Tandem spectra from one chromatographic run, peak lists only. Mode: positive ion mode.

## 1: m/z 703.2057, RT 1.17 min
|m/z|intensité|
|:-:|:-:|
|56.041|8|
|69.034|4|
|96.025|3|
|102.036|3|
|109.013|5|
|130.029|5|
|137.001|11|
|159.055|9|
|173.047|3|
|181.027|11|
|199.037|23|
|233.080|4|
|254.077|4|
|255.054|100|
|256.062|9|
|257.059|6|
|275.010|3|
|296.954|3|
|325.972|5|

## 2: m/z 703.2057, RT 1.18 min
|m/z|intensité|
|:-:|:-:|
|56.039|5|
|75.043|3|
|96.027|5|
|115.016|5|
|137.002|22|
|137.045|7|
|155.011|4|
|159.051|4|
|171.048|4|
|176.073|4|
|181.029|15|
|198.043|3|
|199.038|28|
|233.076|5|
|255.055|100|
|256.055|9|
|277.036|3|
|308.088|3|
|420.009|5|

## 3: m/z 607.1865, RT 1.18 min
|m/z|intensité|
|:-:|:-:|
|56.041|11|
|74.048|15|
|81.023|4|
|84.031|16|
|102.038|10|
|106.994|3|
|113.054|5|
|130.029|24|
|137.002|100|
|138.004|6|
|159.051|29|

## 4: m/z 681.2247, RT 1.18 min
|m/z|intensité|
|:-:|:-:|
|56.046|13|
|74.054|14|
|84.036|7|
|102.047|7|
|109.014|6|
|113.059|4|
|130.036|7|
|137.008|100|
|138.011|8|
|140.052|3|
|158.061|5|
|159.058|18|
|185.070|4|
|204.060|3|
|233.082|7|

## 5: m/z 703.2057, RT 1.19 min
|m/z|intensité|
|:-:|:-:|
|56.044|7|
|57.028|10|
|72.071|10|
|74.056|5|
|84.032|15|
|98.010|7|
|113.061|6|
|137.007|16|
|137.053|14|
|138.033|5|
|140.044|6|
|142.032|13|
|155.018|8|
|159.054|6|
|176.067|6|
|181.031|10|
|199.044|49|
|220.998|7|
|230.004|8|
|241.064|5|
|255.060|100|
|256.062|22|
|257.059|7|
|275.019|8|
|287.942|7|
|290.877|5|
|335.015|6|
|424.067|5|

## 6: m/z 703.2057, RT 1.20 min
|m/z|intensité|
|:-:|:-:|
|93.053|5|
|102.040|5|
|114.038|5|
|129.055|7|
|130.032|5|
|134.055|4|
|136.999|22|
|138.007|5|
|142.024|9|
|158.980|20|
|159.050|10|
|160.081|6|
|181.024|29|
|181.054|5|
|186.042|9|
|194.015|6|
|199.036|35|
|200.043|11|
|216.998|8|
|219.936|5|
|233.075|7|
|255.053|100|
|256.053|10|
|256.077|10|
|269.066|7|
|275.020|7|
|297.967|5|
|474.992|7|

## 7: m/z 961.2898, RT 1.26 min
|m/z|intensité|
|:-:|:-:|
|56.034|10|
|60.027|11|
|69.025|6|
|74.040|13|
|84.022|12|
|102.026|6|
|103.011|11|
|130.015|7|
|136.986|100|
|137.989|6|
|141.028|12|
|145.021|7|
|158.038|6|
|159.036|40|
|166.004|24|
|171.030|12|
|185.040|9|
|193.993|27|
|201.033|6|
|215.047|17|
|219.039|22|
|233.051|78|
|234.052|6|
|259.057|33|
|295.017|7|
|316.063|17|
|328.059|9|
|369.023|9|

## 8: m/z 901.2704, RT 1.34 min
|m/z|intensité|
|:-:|:-:|
|56.044|3|
|74.052|11|
|84.035|6|
|113.059|3|
|130.035|8|
|131.064|3|
|137.009|50|
|138.011|4|
|159.060|100|
|160.063|9|
|166.032|13|
|185.073|41|
|186.073|3|
|194.023|15|
|242.088|13|
|295.058|9|

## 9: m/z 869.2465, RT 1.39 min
|m/z|intensité|
|:-:|:-:|
|56.016|3|
|115.985|4|
|130.000|5|
|136.972|100|
|137.975|5|
|145.008|11|
|159.021|54|
|165.993|16|
|171.018|15|
|185.030|9|
|193.983|10|
|194.984|3|
|228.031|9|
|295.016|3|

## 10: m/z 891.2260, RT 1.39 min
|m/z|intensité|
|:-:|:-:|
|109.975|4|
|123.001|4|
|123.987|8|
|136.973|6|
|137.017|6|
|159.023|8|
|159.944|4|
|166.986|29|
|180.998|100|
|182.000|9|
|191.981|4|
|215.957|4|
|222.016|5|
|236.030|4|
|268.013|15|
|273.013|8|
|296.923|8|
|302.978|16|
|304.950|6|
|309.969|6|
|316.339|3|
|316.993|47|
|318.001|4|
|325.029|51|
|326.031|6|
|414.985|3|
|461.025|13|
|462.035|4|

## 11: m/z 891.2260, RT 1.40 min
|m/z|intensité|
|:-:|:-:|
|74.030|4|
|109.979|6|
|123.987|7|
|158.936|5|
|159.007|10|
|166.973|33|
|180.982|100|
|181.981|7|
|181.992|5|
|184.972|4|
|215.935|4|
|221.992|12|
|236.002|4|
|263.981|5|
|267.978|19|
|272.964|4|
|274.943|4|
|296.870|6|
|302.930|19|
|304.907|4|
|309.922|6|
|316.939|21|
|317.945|4|
|324.972|31|
|325.980|5|
|338.985|6|
|460.932|21|
|461.938|4|

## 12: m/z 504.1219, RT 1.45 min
|m/z|intensité|
|:-:|:-:|
|55.012|22|
|57.027|15|
|60.036|15|
|61.019|10|
|69.025|18|
|77.028|15|
|85.016|7|
|105.021|16|
|114.040|8|
|130.012|8|
|141.031|8|
|245.013|7|
|255.059|6|
|272.021|31|
|273.003|14|
|293.037|7|
|297.008|7|
|298.023|31|
|299.025|19|
|300.016|8|
|300.998|34|
|301.996|8|
|327.016|14|
|342.012|8|
|354.003|11|
|355.014|100|
|356.015|30|
|358.006|8|

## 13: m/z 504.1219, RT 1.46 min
|m/z|intensité|
|:-:|:-:|
|55.012|5|
|57.027|17|
|60.038|6|
|72.036|6|
|73.017|17|
|105.019|13|
|132.994|4|
|179.039|8|
|245.014|5|
|255.057|5|
|268.033|4|
|272.022|10|
|273.006|4|
|284.020|6|
|294.036|4|
|298.020|10|
|299.024|11|
|300.997|22|
|301.993|8|
|311.031|8|
|327.021|4|
|328.012|6|
|353.004|4|
|353.997|8|
|355.011|100|
|356.008|25|
|357.000|9|
|357.997|6|

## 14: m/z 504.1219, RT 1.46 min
|m/z|intensité|
|:-:|:-:|
|55.048|5|
|56.043|5|
|57.027|8|
|60.039|10|
|61.039|5|
|69.023|15|
|71.003|8|
|77.030|6|
|85.019|11|
|105.020|12|
|130.014|6|
|223.997|6|
|256.059|7|
|272.017|7|
|272.031|5|
|273.003|10|
|273.028|6|
|298.019|8|
|299.025|8|
|300.996|28|
|311.036|9|
|326.019|5|
|327.017|11|
|328.005|13|
|355.010|100|
|356.014|20|
|357.003|16|
|358.007|6|

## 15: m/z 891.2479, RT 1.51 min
|m/z|intensité|
|:-:|:-:|
|56.026|9|
|136.967|50|
|159.012|16|
|162.951|12|
|185.018|9|
|191.966|26|
|192.968|8|
|219.949|33|
|228.991|9|
|274.968|9|
|279.906|9|
|280.910|30|
|297.924|8|
|298.930|7|
|302.951|25|
|308.925|9|
|309.923|100|
|310.924|13|
|326.944|20|
|327.945|9|
|337.903|32|
|338.933|16|
|339.970|8|
|363.920|7|
|366.923|16|
|381.911|11|
|420.907|8|
|438.909|11|

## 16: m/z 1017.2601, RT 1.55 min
|m/z|intensité|
|:-:|:-:|
|56.028|4|
|113.024|4|
|129.994|6|
|136.967|53|
|137.969|14|
|139.031|4|
|159.011|100|
|160.012|5|
|165.981|9|
|166.984|4|
|185.016|70|
|186.022|7|
|193.963|23|
|196.024|3|
|242.015|27|
|242.929|4|
|243.023|4|
|260.018|6|
|268.019|9|
|270.912|59|
|271.914|12|
|294.970|11|
|295.977|5|
|327.902|9|
|343.020|3|
|344.024|4|
|377.970|7|
|478.979|4|

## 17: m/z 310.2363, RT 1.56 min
|m/z|intensité|
|:-:|:-:|
|53.016|6|
|54.994|22|
|55.031|92|
|56.034|14|
|58.041|5|
|65.013|32|
|66.012|8|
|67.026|100|
|68.031|3|
|69.040|4|
|77.007|13|
|79.021|42|
|80.030|9|
|81.036|52|
|82.037|3|
|83.050|8|
|89.999|4|
|91.016|21|
|93.028|10|
|95.044|25|
|97.026|4|
|105.026|11|
|117.020|8|
|129.015|6|
|136.965|8|
|148.904|3|
|206.002|3|

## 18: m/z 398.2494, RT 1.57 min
|m/z|intensité|
|:-:|:-:|
|49.998|12|
|55.031|100|
|56.035|12|
|58.039|19|
|60.023|10|
|69.041|27|
|72.047|34|
|79.021|21|
|81.002|12|
|84.015|12|
|88.002|38|
|91.016|11|
|93.029|14|
|102.995|25|
|105.029|21|
|107.041|41|
|108.035|22|
|119.034|24|
|125.013|17|
|130.031|27|
|135.009|29|
|137.025|35|
|137.041|13|
|154.004|17|
|189.028|19|
|190.979|24|
|192.009|12|
|215.999|10|

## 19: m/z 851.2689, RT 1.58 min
|m/z|intensité|
|:-:|:-:|
|56.025|9|
|74.030|20|
|84.010|7|
|104.990|71|
|105.993|8|
|113.023|4|
|129.996|15|
|134.004|7|
|136.967|100|
|137.970|7|
|139.029|14|
|142.046|4|
|157.030|7|
|159.011|85|
|160.015|5|
|161.987|8|
|165.979|15|
|167.042|5|
|185.016|66|
|186.020|4|
|193.962|15|
|197.007|5|
|242.014|23|
|243.010|5|
|244.986|7|
|262.996|9|
|307.005|4|
|346.012|4|

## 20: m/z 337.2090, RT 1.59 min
|m/z|intensité|
|:-:|:-:|
|53.018|13|
|54.995|9|
|55.032|27|
|58.041|5|
|60.019|100|
|65.010|14|
|67.026|74|
|70.000|8|
|75.030|9|
|77.010|5|
|79.022|37|
|81.036|30|
|91.017|11|
|92.020|13|
|93.033|13|
|105.024|21|
|106.020|7|
|107.044|6|
|155.006|11|
|179.012|7|

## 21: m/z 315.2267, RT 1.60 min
|m/z|intensité|
|:-:|:-:|
|55.032|5|
|56.027|20|
|57.047|14|
|58.047|4|
|60.020|6|
|67.026|5|
|79.020|4|
|81.035|3|
|84.047|100|
|85.052|3|

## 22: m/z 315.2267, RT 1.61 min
|m/z|intensité|
|:-:|:-:|
|55.032|22|
|56.025|28|
|57.029|3|
|57.046|7|
|60.019|4|
|67.027|9|
|84.046|100|
|85.046|5|
|173.004|6|

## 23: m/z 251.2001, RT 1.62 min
|m/z|intensité|
|:-:|:-:|
|51.000|15|
|53.017|38|
|55.032|61|
|55.910|15|
|60.985|4|
|65.012|14|
|67.027|25|
|68.029|7|
|69.040|11|
|77.006|100|
|79.021|51|
|80.025|11|
|82.045|6|
|92.019|13|
|93.031|21|
|94.035|15|
|103.016|8|
|105.027|55|
|115.006|28|
|130.008|21|
|141.018|21|
|166.012|7|
|241.070|18|

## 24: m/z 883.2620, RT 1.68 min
|m/z|intensité|
|:-:|:-:|
|56.023|3|
|74.028|6|
|84.010|4|
|102.011|8|
|113.022|12|
|129.992|6|
|136.964|100|
|137.967|7|
|139.025|6|
|159.008|70|
|160.009|8|
|165.979|9|
|185.011|50|
|186.012|9|
|193.961|8|
|242.008|8|
|243.010|3|
|268.012|4|
|294.960|10|
|325.013|3|

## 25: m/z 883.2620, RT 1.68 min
|m/z|intensité|
|:-:|:-:|
|56.027|4|
|74.030|6|
|84.011|4|
|102.014|4|
|113.025|5|
|129.995|13|
|136.967|100|
|137.969|16|
|141.007|5|
|159.011|88|
|160.014|4|
|165.982|18|
|185.016|55|
|186.016|3|
|193.966|12|
|242.014|14|

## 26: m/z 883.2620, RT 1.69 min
|m/z|intensité|
|:-:|:-:|
|56.027|6|
|58.042|4|
|69.017|3|
|74.028|8|
|84.009|5|
|102.014|3|
|129.998|8|
|136.967|100|
|137.970|7|
|138.968|3|
|139.029|11|
|140.013|4|
|141.009|5|
|157.030|3|
|159.011|91|
|160.012|5|
|165.982|11|
|185.017|40|
|186.018|8|
|193.965|10|
|196.027|3|
|222.030|3|
|242.012|21|
|294.972|4|
|295.970|3|
|317.015|3|

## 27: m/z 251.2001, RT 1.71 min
|m/z|intensité|
|:-:|:-:|
|51.002|12|
|53.017|16|
|54.996|7|
|55.033|25|
|57.009|55|
|65.011|100|
|66.018|18|
|67.028|48|
|68.031|20|
|68.969|32|
|71.021|17|
|73.987|14|
|77.008|75|
|78.005|33|
|79.022|100|
|80.025|7|
|80.986|6|
|81.040|12|
|91.018|31|
|93.039|13|
|96.001|33|
|128.016|22|
|165.003|28|
|196.897|13|

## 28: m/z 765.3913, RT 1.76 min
|m/z|intensité|
|:-:|:-:|
|67.025|45|
|69.042|36|
|80.999|41|
|82.004|36|
|91.016|50|
|94.035|52|
|94.973|61|
|104.991|100|
|108.003|62|
|112.970|32|
|121.017|58|
|126.986|68|
|142.018|52|
|143.020|54|
|150.026|32|
|156.975|35|
|168.973|79|
|182.034|38|
|194.020|40|
|202.966|74|
|229.976|57|
|247.046|41|
|316.000|48|
|434.110|32|
|436.995|32|
|450.032|35|
|486.031|33|
|542.055|32|

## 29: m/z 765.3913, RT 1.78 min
|m/z|intensité|
|:-:|:-:|
|68.029|31|
|86.059|67|
|94.026|56|
|107.959|34|
|108.038|54|
|109.972|56|
|117.021|50|
|119.033|42|
|120.992|48|
|124.981|31|
|127.000|68|
|136.061|100|
|144.032|53|
|150.032|37|
|157.993|50|
|162.021|29|
|166.013|52|
|167.016|61|
|172.001|40|
|174.003|35|
|204.013|61|
|210.020|50|
|265.005|37|
|288.029|39|
|357.983|44|
|380.066|68|
|420.020|32|
|531.057|32|

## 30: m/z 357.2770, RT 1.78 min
|m/z|intensité|
|:-:|:-:|
|53.016|7|
|55.032|100|
|57.045|12|
|60.021|29|
|65.012|14|
|67.027|92|
|69.998|11|
|70.043|6|
|77.007|47|
|79.022|68|
|81.037|27|
|83.052|7|
|85.030|14|
|91.016|80|
|92.023|11|
|93.030|49|
|95.045|29|
|103.011|17|
|105.027|27|
|107.042|16|
|109.053|7|
|119.039|7|
|120.038|7|
|129.016|9|
|133.046|10|
|143.026|8|
|146.010|8|
|147.053|6|

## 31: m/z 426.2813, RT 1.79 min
|m/z|intensité|
|:-:|:-:|
|53.014|11|
|55.032|52|
|56.029|29|
|57.009|100|
|67.025|24|
|69.042|75|
|77.006|39|
|79.017|48|
|81.038|38|
|83.029|18|
|96.057|54|
|96.984|35|
|103.012|30|
|109.052|13|
|110.948|28|
|111.006|22|
|111.934|17|
|114.002|11|
|114.921|23|
|120.026|18|
|130.000|14|
|131.032|26|
|143.009|47|
|169.001|52|
|169.033|38|
|196.030|17|
|236.964|27|
|271.953|16|

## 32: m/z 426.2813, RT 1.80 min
|m/z|intensité|
|:-:|:-:|
|54.994|27|
|55.033|87|
|55.912|58|
|56.028|54|
|57.047|100|
|59.025|42|
|68.032|34|
|69.040|29|
|70.033|60|
|72.055|51|
|81.032|39|
|85.931|89|
|96.933|50|
|103.016|55|
|105.027|67|
|109.024|32|
|119.034|99|
|120.027|43|
|120.045|33|
|127.924|28|
|133.047|27|
|148.997|30|
|151.935|30|
|165.003|40|
|180.013|28|
|202.988|32|
|222.014|42|
|322.882|29|

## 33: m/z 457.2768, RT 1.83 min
|m/z|intensité|
|:-:|:-:|
|54.010|80|
|54.993|13|
|60.022|100|
|69.005|55|
|70.037|25|
|72.997|30|
|79.021|71|
|80.996|53|
|81.035|5|
|82.001|60|
|82.924|33|
|93.028|81|
|94.025|40|
|95.047|65|
|105.025|82|
|115.038|29|
|119.041|10|
|120.053|26|
|136.946|33|
|145.011|67|
|169.940|53|
|187.009|15|
|221.002|41|
|261.058|40|
|277.082|24|
|308.982|21|
|354.956|38|

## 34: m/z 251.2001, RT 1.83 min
|m/z|intensité|
|:-:|:-:|
|51.002|7|
|53.016|6|
|55.031|100|
|65.012|11|
|67.026|26|
|68.024|18|
|77.006|44|
|78.014|17|
|79.022|23|
|80.940|12|
|91.015|43|
|93.032|5|
|102.004|12|
|105.025|6|
|141.009|11|
|150.991|4|
|164.995|10|
|166.889|6|

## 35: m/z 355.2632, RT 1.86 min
|m/z|intensité|
|:-:|:-:|
|55.031|56|
|67.027|43|
|77.007|47|
|79.023|43|
|81.037|36|
|91.017|100|
|93.032|19|
|95.045|13|
|103.012|17|
|105.026|51|
|106.029|9|
|115.009|9|
|116.015|9|
|117.023|15|
|118.030|8|
|119.039|28|
|126.999|10|
|128.009|10|
|129.017|39|
|130.024|23|
|131.034|8|
|133.044|10|
|142.018|26|
|143.025|18|
|145.041|9|
|153.005|12|
|155.022|11|
|157.036|17|

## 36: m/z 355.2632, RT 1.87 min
|m/z|intensité|
|:-:|:-:|
|55.011|13|
|55.048|85|
|59.043|17|
|67.046|71|
|77.030|45|
|79.044|100|
|81.059|29|
|85.054|13|
|91.043|91|
|93.058|49|
|104.046|14|
|105.057|66|
|107.073|17|
|115.042|26|
|117.054|19|
|119.071|44|
|127.039|16|
|128.049|24|
|129.053|24|
|130.061|14|
|131.070|22|
|134.088|14|
|141.053|26|
|142.058|29|
|143.067|31|
|144.076|27|
|157.079|23|
|169.079|16|

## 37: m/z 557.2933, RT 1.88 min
|m/z|intensité|
|:-:|:-:|
|53.033|20|
|55.045|91|
|73.055|27|
|84.983|48|
|95.038|32|
|97.050|30|
|112.995|55|
|119.072|80|
|142.999|14|
|145.086|16|
|159.055|100|
|173.072|5|
|196.080|68|
|484.201|22|

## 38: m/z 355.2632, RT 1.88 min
|m/z|intensité|
|:-:|:-:|
|55.048|100|
|60.038|14|
|67.047|55|
|69.061|14|
|77.029|51|
|79.044|79|
|81.061|38|
|91.044|93|
|92.047|21|
|93.059|40|
|95.072|30|
|103.042|10|
|105.058|48|
|115.043|39|
|117.056|32|
|119.074|20|
|128.046|14|
|129.056|13|
|131.070|25|
|142.063|14|
|143.067|13|
|145.082|10|
|154.055|14|
|155.073|13|
|156.073|18|
|169.078|24|
|184.102|14|
|328.273|20|

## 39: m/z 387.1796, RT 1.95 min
|m/z|intensité|
|:-:|:-:|
|51.016|3|
|65.030|4|
|77.030|59|
|79.046|32|
|80.048|4|
|91.043|4|
|93.059|4|
|103.043|23|
|105.058|100|
|106.063|10|

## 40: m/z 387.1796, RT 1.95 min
|m/z|intensité|
|:-:|:-:|
|51.016|4|
|77.029|52|
|79.046|36|
|91.044|7|
|93.058|5|
|103.044|27|
|105.059|100|
|106.061|7|

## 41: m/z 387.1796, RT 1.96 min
|m/z|intensité|
|:-:|:-:|
|51.016|6|
|65.032|5|
|77.030|35|
|78.034|9|
|79.045|46|
|91.046|7|
|103.043|24|
|104.047|4|
|105.058|100|
|106.060|11|

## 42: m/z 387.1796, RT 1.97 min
|m/z|intensité|
|:-:|:-:|
|77.030|32|
|79.046|33|
|91.043|14|
|103.042|13|
|105.058|100|
|106.063|8|
|107.063|3|

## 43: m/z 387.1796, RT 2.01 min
|m/z|intensité|
|:-:|:-:|
|51.017|3|
|65.031|6|
|77.029|49|
|79.045|37|
|80.047|5|
|91.043|10|
|103.041|24|
|104.046|3|
|105.056|100|
|106.062|6|

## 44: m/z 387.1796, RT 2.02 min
|m/z|intensité|
|:-:|:-:|
|51.016|5|
|65.031|4|
|77.031|44|
|79.045|41|
|91.044|9|
|103.042|27|
|104.046|4|
|105.058|100|
|106.060|12|

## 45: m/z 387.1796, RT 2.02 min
|m/z|intensité|
|:-:|:-:|
|65.030|6|
|66.034|3|
|77.030|56|
|79.045|53|
|91.045|10|
|93.061|5|
|103.041|23|
|105.058|100|
|106.061|16|
|119.035|4|

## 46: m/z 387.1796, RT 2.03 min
|m/z|intensité|
|:-:|:-:|
|51.017|5|
|77.030|36|
|79.045|38|
|80.050|4|
|91.043|7|
|103.044|21|
|104.049|4|
|105.058|100|
|106.058|10|

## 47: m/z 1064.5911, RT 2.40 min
|m/z|intensité|
|:-:|:-:|
|219.106|5|
|361.218|9|
|368.174|5|
|433.200|7|
|451.214|10|
|564.297|6|
|627.395|5|
|655.386|5|
|663.363|21|
|664.366|8|
|672.422|7|
|698.443|9|
|698.472|7|
|699.428|5|
|770.425|15|
|772.420|6|
|788.433|9|
|901.521|17|
|902.524|12|
|914.547|8|
|915.545|14|
|930.512|11|
|931.494|5|
|959.529|7|
|1000.590|100|
|1001.590|68|
|1002.590|21|
|1003.597|6|

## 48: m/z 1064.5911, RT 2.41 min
|m/z|intensité|
|:-:|:-:|
|361.215|10|
|368.169|8|
|433.201|10|
|451.209|6|
|564.292|9|
|627.408|7|
|655.405|6|
|663.369|22|
|672.425|6|
|673.417|5|
|698.449|12|
|699.437|12|
|770.425|19|
|771.423|11|
|788.452|6|
|789.435|6|
|887.501|6|
|901.523|12|
|902.515|10|
|912.601|5|
|914.547|10|
|915.555|7|
|928.595|6|
|929.590|6|
|930.503|8|
|1000.592|100|
|1001.593|72|
|1002.592|23|

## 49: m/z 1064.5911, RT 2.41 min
|m/z|intensité|
|:-:|:-:|
|155.101|6|
|290.187|5|
|361.218|13|
|368.175|6|
|433.205|12|
|451.214|8|
|565.297|6|
|627.400|6|
|663.363|13|
|664.371|5|
|698.439|10|
|699.444|5|
|770.421|13|
|771.444|11|
|788.429|8|
|789.433|6|
|901.510|14|
|902.517|6|
|914.536|7|
|915.532|6|
|928.588|5|
|930.509|6|
|931.508|11|
|958.579|6|
|1000.588|100|
|1001.590|47|
|1002.586|21|
|1003.572|6|

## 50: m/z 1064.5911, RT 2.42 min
|m/z|intensité|
|:-:|:-:|
|175.078|10|
|290.182|14|
|361.218|28|
|405.170|11|
|433.201|10|
|564.297|12|
|627.395|10|
|627.436|14|
|663.361|29|
|663.384|15|
|664.340|11|
|664.366|19|
|672.424|10|
|673.418|9|
|698.435|10|
|699.452|10|
|770.415|28|
|771.432|13|
|788.421|12|
|874.472|9|
|901.514|17|
|914.551|17|
|915.552|13|
|958.535|12|
|1000.584|90|
|1000.707|11|
|1001.587|100|
|1002.590|25|

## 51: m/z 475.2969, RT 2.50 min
|m/z|intensité|
|:-:|:-:|
|51.031|6|
|57.080|100|
|77.052|46|
|78.055|4|
|91.069|15|
|95.063|6|
|117.085|4|
|132.114|4|
|152.087|8|
|153.096|8|
|175.048|9|
|215.057|7|
|233.074|4|
|251.090|17|

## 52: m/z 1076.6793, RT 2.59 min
|m/z|intensité|
|:-:|:-:|
|140.063|21|
|214.154|25|
|267.160|24|
|304.235|19|
|365.242|26|
|366.251|24|
|368.166|19|
|391.260|53|
|481.254|59|
|482.265|23|
|594.342|68|
|595.348|30|
|636.292|20|
|652.315|18|
|690.478|32|
|707.417|96|
|708.428|26|
|734.490|36|
|735.482|21|
|760.503|100|
|761.513|23|
|832.494|61|
|833.502|64|
|850.508|39|
|851.499|24|
|963.598|79|
|964.586|73|
|964.621|38|

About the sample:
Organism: Antarctic bacteria
Acquired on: Agilent QTOF
Preparation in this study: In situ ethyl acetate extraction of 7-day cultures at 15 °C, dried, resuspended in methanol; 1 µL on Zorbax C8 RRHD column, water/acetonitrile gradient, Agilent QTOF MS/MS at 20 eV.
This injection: treatment: lipopolysaccharide (LPS); medium: CGA
Project: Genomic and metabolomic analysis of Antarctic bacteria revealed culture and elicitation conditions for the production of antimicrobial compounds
